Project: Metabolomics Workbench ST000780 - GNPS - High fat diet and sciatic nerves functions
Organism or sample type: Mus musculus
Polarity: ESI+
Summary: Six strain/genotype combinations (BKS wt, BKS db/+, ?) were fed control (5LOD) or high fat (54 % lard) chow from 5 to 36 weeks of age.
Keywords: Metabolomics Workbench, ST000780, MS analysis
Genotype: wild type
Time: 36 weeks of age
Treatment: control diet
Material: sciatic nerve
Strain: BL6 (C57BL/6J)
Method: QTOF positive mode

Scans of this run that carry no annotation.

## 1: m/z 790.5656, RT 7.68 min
125.001/31 184.074/999 185.077/390 186.079/164 605.548/205 610.594/22 628.610/23 788.090/71

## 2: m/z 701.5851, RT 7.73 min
58.905/14 59.063/267 155.012/7 184.071/32 184.079/86 312.263/52 391.275/35 495.257/116 495.285/13 551.317/41 560.511/42 641.493/15 684.576/23 701.579/999

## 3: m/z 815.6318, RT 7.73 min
125.000/31 184.074/999 185.077/296 186.078/85 797.667/25 813.064/47

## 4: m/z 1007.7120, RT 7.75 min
184.074/125 813.682/999 1007.710/207

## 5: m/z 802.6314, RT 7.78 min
184.074/217 264.269/117 265.272/115 592.593/68 602.584/77 603.588/141 604.592/376 606.607/51 620.595/78 621.598/148 622.602/431 640.610/59 784.652/999 802.637/897

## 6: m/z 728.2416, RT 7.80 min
149.134/21 264.271/32 305.286/44 310.312/20 337.266/34 339.289/999 390.275/476 462.298/42 464.311/30 548.537/33 587.539/243 710.540/47 710.577/43

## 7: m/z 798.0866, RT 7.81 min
262.252/199 263.256/136 264.271/38 587.598/31 598.590/27 599.593/143 602.593/28 616.608/70 617.604/382 635.615/37 657.586/37 779.658/999 780.662/78 798.098/40

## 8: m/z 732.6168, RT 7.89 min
308.301/70 309.306/43 339.290/627 340.293/999 341.296/597 392.292/295 393.296/491 394.299/298 463.299/71 464.302/56 589.552/47 590.556/85 591.565/979 714.564/85

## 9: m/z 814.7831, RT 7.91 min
86.098/33 125.001/87 184.074/999 184.851/30 184.964/72 185.076/355 634.619/36 652.624/27 796.677/329 812.075/119

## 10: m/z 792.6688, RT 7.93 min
252.269/21 264.269/208 282.279/24 366.372/6 444.331/7 600.604/22 612.605/155 614.621/45 630.615/79 790.126/16 792.665/999

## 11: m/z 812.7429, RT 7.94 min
264.268/157 265.272/152 266.275/66 612.604/39 613.609/70 614.612/205 616.627/36 630.614/103 631.619/218 632.621/548 650.632/87 792.667/36 793.671/37 794.671/999

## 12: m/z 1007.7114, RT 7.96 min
184.073/136 813.680/999 1007.707/197

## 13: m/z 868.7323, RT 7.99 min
59.063/41 184.073/14 264.268/38 612.601/43 630.615/151 648.624/22 792.667/343 810.678/102 865.938/11 868.727/999

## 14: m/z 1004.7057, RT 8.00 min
116.967/19 195.036/308 264.267/31 612.607/39 630.615/166 648.622/25 689.644/98 792.671/474 810.595/25 810.678/202 816.640/18 1004.708/999

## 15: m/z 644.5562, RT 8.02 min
175.149/77 267.223/74 269.227/112 293.223/299 311.238/429 313.277/385 339.294/344 361.273/338 385.277/357 387.287/182 577.517/296 609.529/383 627.535/972 644.556/999

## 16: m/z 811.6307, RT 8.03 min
262.253/129 263.257/91 264.269/136 265.272/92 601.610/45 612.605/53 613.608/253 615.624/48 630.616/162 631.618/642 648.627/25 649.631/115 792.670/37 793.668/999

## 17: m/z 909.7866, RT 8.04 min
262.251/60 264.268/44 491.364/22 493.372/43 612.598/58 612.622/22 614.625/29 630.619/397 648.633/38 792.672/999 810.680/503 849.629/41 851.678/38 909.780/394

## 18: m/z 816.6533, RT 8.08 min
86.098/16 125.001/39 184.074/429 184.852/20 184.964/31 185.076/111 186.078/10 552.400/16 618.607/19 636.619/25 798.672/90 814.049/73 816.658/999

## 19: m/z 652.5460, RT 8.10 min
263.237/27 264.269/53 339.287/53 353.266/70 355.283/180 379.284/138 381.299/368 407.313/157 409.330/42 547.467/400 575.499/105 616.598/67 634.633/450 652.546/999

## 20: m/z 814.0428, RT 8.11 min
125.000/45 184.073/884 284.295/52 285.297/32 302.304/22 615.622/51 632.630/157 633.633/695 634.630/26 650.642/215 651.643/999 795.674/167 796.665/30 811.064/46

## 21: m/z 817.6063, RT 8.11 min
86.098/23 125.000/62 184.073/999 185.075/402 186.077/76 799.676/34 815.026/124

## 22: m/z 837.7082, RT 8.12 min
262.251/38 264.267/53 265.270/24 632.635/25 639.622/95 654.611/458 656.628/44 657.633/299 675.641/41 778.603/999 819.684/795

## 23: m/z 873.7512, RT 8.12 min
184.073/193 687.626/27 688.628/259 815.695/999

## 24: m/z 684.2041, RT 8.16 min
73.049/9 147.067/14 207.032/26 221.084/52 267.001/20 281.050/34 295.102/16 341.017/175 355.070/118 400.987/25 415.034/8 429.087/294 474.998/9 684.199/999

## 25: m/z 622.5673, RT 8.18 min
262.253/98 263.255/132 264.259/139 337.274/771 338.273/151 339.291/403 340.292/180 341.301/195 342.304/130 586.576/97 587.540/999 604.532/289 604.591/704 605.551/620

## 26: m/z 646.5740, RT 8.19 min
203.180/54 262.253/311 264.268/189 269.225/113 280.264/37 287.237/195 341.305/41 342.310/45 361.274/169 610.590/124 611.537/228 628.600/999 629.547/500 646.565/519

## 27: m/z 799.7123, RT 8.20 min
252.268/23 264.269/190 265.272/145 282.279/32 283.282/20 589.608/36 600.605/44 601.608/212 603.624/40 618.616/132 619.618/597 637.630/89 780.667/23 781.668/999

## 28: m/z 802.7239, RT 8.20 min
125.000/33 184.073/999 185.077/245 622.622/30 661.600/75 784.675/163 800.103/75

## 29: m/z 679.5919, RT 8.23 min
59.062/526 341.306/106 380.278/78 381.301/292 382.304/501 384.313/72 407.314/356 408.320/652 410.334/80 573.490/101 574.487/999 602.542/51 662.524/82 662.564/67

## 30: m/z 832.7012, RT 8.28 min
264.268/44 265.270/65 266.274/38 632.623/113 633.625/87 634.628/154 650.632/117 651.636/93 652.639/177 670.651/41 689.640/417 812.679/59 814.688/999 815.663/38

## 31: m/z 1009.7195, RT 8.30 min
184.073/131 815.694/999 1009.720/227

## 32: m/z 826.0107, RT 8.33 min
262.253/137 263.256/76 627.625/111 629.638/22 644.631/60 645.636/390 663.645/50 807.687/999

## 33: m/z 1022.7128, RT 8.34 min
116.969/22 184.073/27 195.036/301 630.614/28 632.626/8 648.624/49 794.670/14 810.677/161 827.700/20 828.648/34 828.698/221 830.657/12 864.644/11 1022.713/999

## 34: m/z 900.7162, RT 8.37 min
184.074/101 264.269/47 601.516/30 615.626/29 632.632/42 633.633/140 715.653/55 794.681/65 795.686/411 812.695/44 813.695/248 842.661/999

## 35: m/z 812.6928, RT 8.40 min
252.268/67 264.267/227 282.278/86 602.619/120 614.617/409 616.634/132 632.626/777 650.638/164 794.677/999 795.869/57 796.528/95 796.746/72 796.959/68 812.689/168

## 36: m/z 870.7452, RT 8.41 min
59.063/61 184.073/38 264.269/62 614.620/59 632.632/228 650.643/37 794.683/514 812.693/145 867.946/21 870.740/999

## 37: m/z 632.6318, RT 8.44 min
252.268/51 264.268/507 282.278/93 368.386/22 579.533/12 602.620/30 614.618/118 632.629/999

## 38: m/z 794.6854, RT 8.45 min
252.269/24 264.269/207 282.279/26 368.388/14 444.331/8 602.621/22 614.621/163 616.636/47 632.632/87 792.132/17 794.680/999

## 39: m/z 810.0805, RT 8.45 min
184.074/227 264.270/559 390.277/214 392.291/440 419.349/999 421.362/446 542.363/140 614.627/189 630.608/400 632.632/246 669.612/710 792.666/794 794.673/212 794.689/192

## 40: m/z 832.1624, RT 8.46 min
184.074/902 185.077/127 633.635/75 634.638/44 650.641/191 651.645/882 652.646/111 668.651/155 669.655/999 670.660/123 690.636/51 796.689/145 814.698/105 832.168/168

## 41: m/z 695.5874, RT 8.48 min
59.062/129 292.294/29 295.191/178 310.311/37 323.223/300 341.233/55 575.479/31 580.541/205 635.494/355 659.645/51 677.660/999 677.711/37 693.430/37

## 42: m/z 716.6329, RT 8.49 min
267.266/36 339.287/30 341.303/310 397.333/28 415.339/206 417.339/26 607.563/143 681.599/999 699.599/118 716.631/460

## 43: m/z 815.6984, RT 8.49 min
86.097/30 124.999/70 184.072/704 184.850/40 184.961/47 185.068/57 185.168/41 634.642/49 635.647/197 652.655/51 653.658/308 797.685/322 813.081/109 815.689/999

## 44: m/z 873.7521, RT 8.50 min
184.072/197 676.655/191 688.627/58 694.666/428 815.695/999 856.720/329 873.741/328

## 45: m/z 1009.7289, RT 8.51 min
184.072/133 815.695/999 1009.723/203

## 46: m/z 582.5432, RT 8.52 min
268.297/77 269.302/137 270.304/59 288.320/13 312.323/37 313.269/21 313.326/39 314.280/13 314.343/15 344.294/34 564.541/84 564.595/297 580.677/20 582.541/999

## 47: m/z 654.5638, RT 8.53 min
267.284/23 284.295/25 285.298/36 355.285/147 369.390/25 381.299/539 383.315/376 409.327/162 549.484/499 577.521/32 634.648/29 635.648/29 636.654/608 654.560/999

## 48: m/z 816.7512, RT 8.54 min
86.098/33 125.000/80 184.073/999 184.963/57 185.075/365 285.297/26 634.645/83 635.650/162 636.653/419 652.657/98 653.660/270 654.663/751 798.690/231 814.081/130

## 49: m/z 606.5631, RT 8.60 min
266.285/834 284.296/127 340.358/298 588.602/999 604.645/30

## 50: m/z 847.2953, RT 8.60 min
125.000/38 184.074/999 185.077/297 186.078/153 661.612/27 662.613/75

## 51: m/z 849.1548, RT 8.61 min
184.073/230 185.077/113 186.080/72 187.077/34 661.618/33 678.998/36 790.622/29 819.616/29 831.668/37 844.678/30 845.683/28 845.962/43 846.681/46 849.159/999

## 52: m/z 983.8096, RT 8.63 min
280.264/92 282.280/480 308.294/282 561.525/170 587.538/320 589.554/59 698.508/31 700.525/114 726.538/37 789.614/76 870.694/22 966.782/999 983.807/103

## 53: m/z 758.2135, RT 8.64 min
184.073/66 221.086/31 281.053/134 326.965/22 339.290/29 341.019/96 355.070/58 367.318/29 415.037/60 420.328/24 429.085/65 503.107/124 741.180/20 758.216/999

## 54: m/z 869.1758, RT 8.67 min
184.074/629 683.590/103 685.595/83 709.616/81 807.580/92 808.586/97 809.585/180 833.604/99 834.610/80 844.670/940 845.676/768 866.653/999 867.659/968 869.179/410

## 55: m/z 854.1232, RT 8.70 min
184.074/219 185.076/24 712.631/109 713.641/93 778.599/23 815.693/65 837.678/108 844.674/618 845.678/999 846.679/496

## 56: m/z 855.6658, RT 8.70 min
184.074/198 661.610/25 683.593/84 714.643/221 807.584/125 839.689/25 844.675/999 845.681/58

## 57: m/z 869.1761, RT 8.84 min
184.074/623 683.587/97 684.597/89 685.602/153 807.583/127 808.586/114 809.594/203 833.597/130 834.610/104 844.674/900 845.680/768 866.655/999 867.664/837 869.173/507

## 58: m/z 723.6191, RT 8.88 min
59.064/96 323.226/817 341.237/115 379.250/89 397.261/51 603.512/22 607.503/31 663.521/999 706.498/133

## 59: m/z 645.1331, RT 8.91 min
341.305/77 342.309/147 343.312/114 607.562/34 608.568/44 609.571/999 610.577/232

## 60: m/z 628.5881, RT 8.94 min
340.295/105 341.294/28 341.314/40 342.305/89 343.308/44 344.313/47 593.571/301 608.570/54 610.572/999 611.578/151 628.595/42

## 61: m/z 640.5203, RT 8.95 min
339.291/488 339.318/27 341.280/40 341.303/550 605.550/999 607.564/247 607.595/72 621.673/36 622.632/190 623.536/72 623.603/36

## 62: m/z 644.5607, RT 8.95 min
341.305/123 342.309/224 343.312/153 607.565/60 608.568/113 609.568/999 627.580/42

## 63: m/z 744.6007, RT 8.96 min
184.074/172 197.080/154 308.293/742 339.289/602 341.303/106 423.383/50 443.365/47 603.532/999 629.542/85 709.556/32 709.623/125 727.505/33 727.560/167 727.619/156

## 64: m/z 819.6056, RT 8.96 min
116.969/46 184.073/288 185.076/57 195.036/999 634.579/26 761.583/80

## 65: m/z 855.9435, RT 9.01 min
184.074/999 185.078/105 657.668/91 675.683/256 689.635/261 711.623/60 714.639/156 715.659/233 812.618/67 837.733/677 844.675/223 845.670/68 852.636/821 853.644/225

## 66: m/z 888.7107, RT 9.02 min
184.074/97 339.291/94 426.402/118 571.470/129 573.487/138 575.502/107 599.502/146 689.642/383 690.645/117 691.651/401 703.655/252 709.660/106 830.674/759 853.725/999

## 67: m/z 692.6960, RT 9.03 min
59.064/130 266.281/13 266.294/24 368.391/36 393.240/28 419.270/30 577.517/575 577.561/12 616.624/18 616.653/12 616.672/12 634.639/19 674.666/21 692.700/999

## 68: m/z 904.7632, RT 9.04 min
184.073/125 577.518/21 631.494/23 845.677/36 846.688/999 872.702/98

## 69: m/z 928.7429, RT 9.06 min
184.074/75 825.568/34 868.605/164 870.691/999 928.741/228

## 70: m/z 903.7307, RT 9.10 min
184.073/102 504.343/24 718.673/105 844.676/72 845.677/999 868.739/84 898.716/38 903.735/563

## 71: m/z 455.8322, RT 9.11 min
86.098/25 163.014/33 321.210/999 339.222/92 407.322/147 455.832/246

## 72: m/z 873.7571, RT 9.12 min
86.098/39 125.001/94 184.073/999 184.851/40 184.963/54 185.076/350 608.460/40 609.465/69 690.643/34 870.910/323

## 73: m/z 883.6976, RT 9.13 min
184.073/119 689.638/26 711.620/77 835.613/134 872.705/999 873.708/63 874.709/21 883.697/132

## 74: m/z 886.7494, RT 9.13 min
184.073/219 185.075/45 339.289/345 425.398/450 573.483/48 587.460/42 589.481/72 615.496/94 689.641/999 707.651/260 724.719/34 869.713/104 875.714/40 878.708/37

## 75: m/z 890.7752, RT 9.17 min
573.486/384 575.502/401 591.494/56 599.500/90 601.518/397 603.532/45 617.509/45 705.667/43 832.679/48 837.733/60 855.740/999 872.705/70 873.739/206 890.774/669

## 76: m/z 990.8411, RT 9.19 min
262.254/35 264.269/55 427.304/29 528.511/27 530.528/25 546.521/124 548.539/73 564.535/29 872.705/30 873.713/121 972.814/999

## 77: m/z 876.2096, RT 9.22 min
125.001/38 184.074/999 185.077/334 186.078/219 187.081/29 689.642/28 690.645/159 691.647/60 872.708/115 872.901/27 873.713/94 876.211/60

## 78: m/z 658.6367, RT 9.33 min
360.353/153 640.626/999 658.641/513

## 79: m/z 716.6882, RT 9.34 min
59.063/270 184.077/7 293.275/6 339.290/120 378.272/34 397.368/86 425.398/6 575.527/29 575.554/19 601.513/57 661.613/96 699.514/18 716.689/999

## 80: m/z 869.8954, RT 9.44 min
184.074/582 552.503/73 577.510/84 578.518/150 579.526/92 580.526/96 711.624/85 717.679/125 810.604/122 835.618/123 844.674/784 845.687/204 866.657/999 867.661/229

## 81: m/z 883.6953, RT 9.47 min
184.074/138 689.641/27 711.624/71 835.613/128 872.707/999 873.710/39

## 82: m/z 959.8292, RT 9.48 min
59.063/48 184.073/22 860.712/9 872.704/322 901.738/28 959.831/999

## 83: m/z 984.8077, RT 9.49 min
285.244/46 313.272/92 523.470/89 549.491/33 551.501/32 602.315/35 710.588/99 710.612/36 711.596/308 790.619/85 924.671/70 926.737/52 967.828/147 984.809/999

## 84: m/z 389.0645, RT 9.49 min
116.969/277 134.978/40 195.037/999 371.056/167 389.065/47

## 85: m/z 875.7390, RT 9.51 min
184.074/808 185.077/280 186.078/171 689.643/101 690.646/999 817.645/43 872.910/71

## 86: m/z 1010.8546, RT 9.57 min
264.268/68 548.537/24 549.543/34 574.553/136 592.564/108 602.583/53 620.595/40 710.590/146 711.592/306 816.655/121 952.755/29 992.843/999 993.846/187 1010.843/558

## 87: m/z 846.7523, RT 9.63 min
100.113/183 184.073/999 185.077/100 493.424/47 519.436/97 547.470/89 573.489/53 661.611/993 788.610/237 843.983/71

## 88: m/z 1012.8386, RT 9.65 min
265.254/18 313.273/167 339.288/46 401.288/34 409.294/22 427.304/80 549.484/33 551.500/173 577.518/92 594.582/33 612.588/73 622.610/17 640.622/28 1012.833/999

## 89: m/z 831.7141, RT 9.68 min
59.064/212 184.075/22 339.292/5 394.403/7 395.409/10 689.644/6 690.644/109 813.661/6 814.677/8 831.711/999

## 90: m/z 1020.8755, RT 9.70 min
264.269/70 427.306/26 558.558/54 576.570/151 594.580/26 602.582/30 604.601/23 1002.864/999 1020.872/554

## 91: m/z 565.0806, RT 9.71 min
116.970/29 195.037/224 268.949/33 310.995/51 329.009/102 353.043/43 371.054/999 565.083/75
